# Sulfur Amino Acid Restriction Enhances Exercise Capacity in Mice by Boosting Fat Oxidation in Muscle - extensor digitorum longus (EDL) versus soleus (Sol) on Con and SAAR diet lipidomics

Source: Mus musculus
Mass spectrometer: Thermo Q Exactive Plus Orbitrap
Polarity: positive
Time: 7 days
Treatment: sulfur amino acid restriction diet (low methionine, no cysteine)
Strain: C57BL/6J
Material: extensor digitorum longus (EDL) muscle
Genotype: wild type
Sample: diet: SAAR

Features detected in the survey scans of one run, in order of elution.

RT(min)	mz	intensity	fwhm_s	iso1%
12.30	513.304	7.2e4	187	-
12.30	523.300	4.8e4	10	-
12.30	438.227	3.5e4	20	-
12.30	280.263	3.5e4	16	-
12.30	660.488	3.3e4	33	-
12.33	688.634	1.0e5	11	42
12.33	441.372	6.6e4	78	-
12.33	695.549	5.9e4	7	-
12.33	761.582	4.4e4	17	-
12.33	520.332	3.5e4	9	-
12.35	728.522	2.0e5	14	44
12.35	431.242	7.1e4	201	-
12.35	414.411	6.5e4	6	-
12.35	439.462	5.1e4	10	-
12.35	844.749	4.4e4	7	-
12.35	372.347	4.2e4	37	-
12.35	591.429	4.1e4	23	-
12.35	454.373	3.7e4	30	-
12.38	830.734	1.0e5	11	53
12.38	477.466	6.1e4	10	-
12.38	453.477	5.7e4	7	-
12.38	445.223	3.5e4	14	-
12.38	429.372	3.5e4	11	-
12.40	581.561	4.5e4	6	-
12.40	392.227	3.2e4	13	-
12.42	518.420	9.7e4	34	-
12.42	498.451	9.2e4	13	-
12.42	709.025	7.8e4	194	42
12.42	326.313	4.6e4	16	-
12.42	564.359	3.8e4	13	-
12.42	438.449	3.7e4	11	-
12.42	835.733	3.7e4	17	-
12.45	475.462	2.6e5	9	33
12.45	496.509	1.8e5	9	32
12.45	467.262	1.3e5	221	-
12.45	400.181	1.0e5	148	-
12.45	352.357	8.1e4	10	-
12.45	744.591	7.4e4	23	-
12.45	489.477	6.6e4	6	-
12.45	334.186	5.2e4	167	-
12.45	434.274	4.1e4	39	-
12.45	337.329	4.0e4	24	-
12.45	283.282	3.9e4	27	-
12.45	615.487	3.7e4	11	-
12.47	479.482	2.1e5	10	39
12.47	461.446	1.4e5	10	-
12.47	441.297	7.7e4	34	-
12.47	487.462	6.6e4	7	-
12.47	566.587	4.4e4	9	-
12.50	705.636	6.1e4	19	-
12.50	708.028	4.3e4	11	-
12.50	321.239	3.7e4	9	-
12.52	645.627	4.9e4	24	-
12.52	689.019	4.8e4	24	-
12.52	674.505	4.3e4	53	-
12.52	451.361	4.2e4	36	-
12.52	420.246	4.2e4	20	-
12.52	520.333	3.5e4	10	-
12.54	340.259	4.3e4	11	-
12.54	698.369	4.1e4	26	-
12.54	884.543	4.0e4	14	-
12.57	506.420	8.3e4	40	-
12.57	745.092	7.0e4	29	-
12.59	750.744	2.1e5	14	48
12.59	762.744	7.1e4	14	61
12.59	726.503	6.7e4	11	-
12.59	612.504	3.3e4	13	-
12.61	802.538	1.7e5	11	-
12.61	765.763	4.5e4	14	-
12.61	667.562	4.2e4	7	-
12.61	719.621	4.0e4	19	-
12.61	804.545	3.9e4	14	-
12.61	472.217	3.7e4	21	-
12.61	266.172	3.7e4	16	-
12.64	682.460	1.5e5	11	-
12.64	665.433	1.3e5	13	42
12.64	689.559	1.1e5	11	-
12.64	842.734	5.4e4	11	-
12.64	710.490	4.3e4	7	-
12.64	406.279	3.3e4	9	-
12.66	647.422	3.3e5	13	46
12.66	934.640	2.1e5	9	51
12.66	752.537	1.6e5	11	51
12.66	755.542	1.1e5	11	-
12.66	779.677	1.1e5	16	47
12.66	738.521	1.1e5	10	-
12.66	764.537	9.6e4	11	60
12.66	651.640	9.5e4	11	48
12.66	742.682	9.2e4	14	-
12.66	828.719	8.6e4	26	58
12.66	761.502	5.4e4	7	-
12.66	687.416	4.5e4	6	-
12.66	395.334	4.3e4	37	-
12.66	371.162	3.7e4	10	-
12.66	444.331	3.6e4	30	-
12.66	734.432	3.0e4	17	-
12.69	700.635	1.6e5	13	-
12.69	765.661	1.2e5	13	-
12.69	399.346	1.0e5	16	-
12.69	421.328	8.5e4	10	-
12.69	667.602	5.8e4	17	-
12.69	549.416	4.5e4	39	-
12.69	357.147	4.4e4	56	-
12.71	741.661	1.9e5	14	51
12.71	400.287	7.4e4	10	-
12.71	610.184	4.5e4	36	-
12.71	419.226	3.9e4	11	-
12.71	441.393	3.6e4	6	-
12.73	719.569	1.9e5	10	56
12.73	626.215	1.2e5	9	46
12.73	665.569	4.2e4	10	-
12.76	766.559	2.5e5	10	46
12.76	522.597	2.3e5	13	37
12.76	686.182	1.1e5	10	53
12.76	698.455	7.5e4	9	-
12.76	771.514	5.2e4	7	-
12.76	443.388	5.0e4	46	-
12.76	517.393	4.5e4	7	-
12.76	418.244	3.5e4	9	-
12.78	577.519	2.0e5	10	43
12.78	749.532	9.7e4	9	-
12.78	371.334	7.6e4	29	-
12.78	746.562	3.7e4	14	-
12.78	624.236	3.6e4	21	-
12.81	728.522	1.4e5	10	57
12.81	692.523	7.3e4	9	-
12.81	251.200	4.4e4	30	-
12.81	642.343	3.9e4	13	-
12.81	689.019	3.9e4	10	-
12.83	433.331	1.1e5	20	-
12.83	463.425	4.0e4	9	-
12.83	360.207	3.8e4	41	-
12.85	362.339	9.5e4	9	-
12.85	933.546	8.4e4	7	-
12.85	751.071	6.1e4	83	-
12.85	911.565	6.1e4	11	-
12.85	651.535	6.0e4	11	-
12.85	490.316	5.4e4	27	-
12.85	760.491	4.5e4	6	-
12.85	266.172	4.2e4	9	-
12.85	615.487	4.0e4	9	-
12.85	483.408	4.0e4	27	-
12.85	432.259	4.0e4	19	-
12.88	928.591	2.6e5	11	59
12.88	751.561	6.5e4	100	-
12.88	931.528	4.8e4	7	-
12.88	817.757	4.2e4	11	-
12.88	420.246	3.6e4	17	-
12.90	627.534	2.3e5	10	38
12.90	887.564	2.2e5	10	59
12.90	752.520	2.1e5	16	47
12.90	909.546	1.5e5	10	68
12.90	852.555	4.4e4	7	-
12.90	560.395	4.4e4	14	-
12.90	441.372	3.9e4	10	-
12.92	776.520	1.1e5	10	-
12.92	850.535	5.6e4	11	-
12.92	799.712	3.9e4	14	-
12.92	416.263	3.5e4	11	-
12.95	649.402	2.9e5	11	36
12.95	623.312	1.3e5	10	-
12.95	764.574	5.2e4	64	-
12.95	532.348	4.7e4	11	-
12.95	701.022	4.4e4	9	-
12.95	831.774	3.5e4	11	-
12.97	388.354	1.2e5	10	-
12.97	666.428	1.0e5	10	-
12.97	338.284	8.2e4	11	-
12.97	794.547	7.8e4	14	-
12.97	768.532	7.8e4	18	-
12.97	679.449	6.4e4	9	-
12.97	736.505	5.4e4	6	-
12.97	518.347	4.2e4	17	-
13.00	712.469	2.5e5	16	43
13.00	696.475	1.7e5	11	49
13.00	736.542	7.4e4	85	56
13.00	688.983	5.3e4	111	-
13.00	628.499	4.5e4	48	-
13.00	488.322	4.2e4	31	-
13.02	429.372	1.3e5	10	31
13.02	985.882	4.3e4	10	-
13.02	433.292	4.2e4	10	-
13.04	478.368	1.4e5	8	-
13.04	880.507	6.3e4	13	-
13.04	371.326	4.9e4	9	-
13.04	646.379	4.0e4	19	-
13.04	698.368	3.7e4	20	-
13.07	858.525	2.1e5	21	47
13.07	930.606	6.2e4	6	-
13.07	816.553	4.4e4	7	-
13.07	835.733	4.1e4	23	-
13.09	718.537	2.3e5	13	37
13.09	810.765	1.8e5	11	69
13.09	796.750	9.0e4	10	-
13.09	446.290	5.2e4	8	-
13.09	305.157	4.8e4	13	-
13.11	724.728	2.9e5	11	64
13.11	744.260	2.6e5	10	61
13.11	824.780	2.2e5	8	59
13.11	838.795	1.3e5	11	53
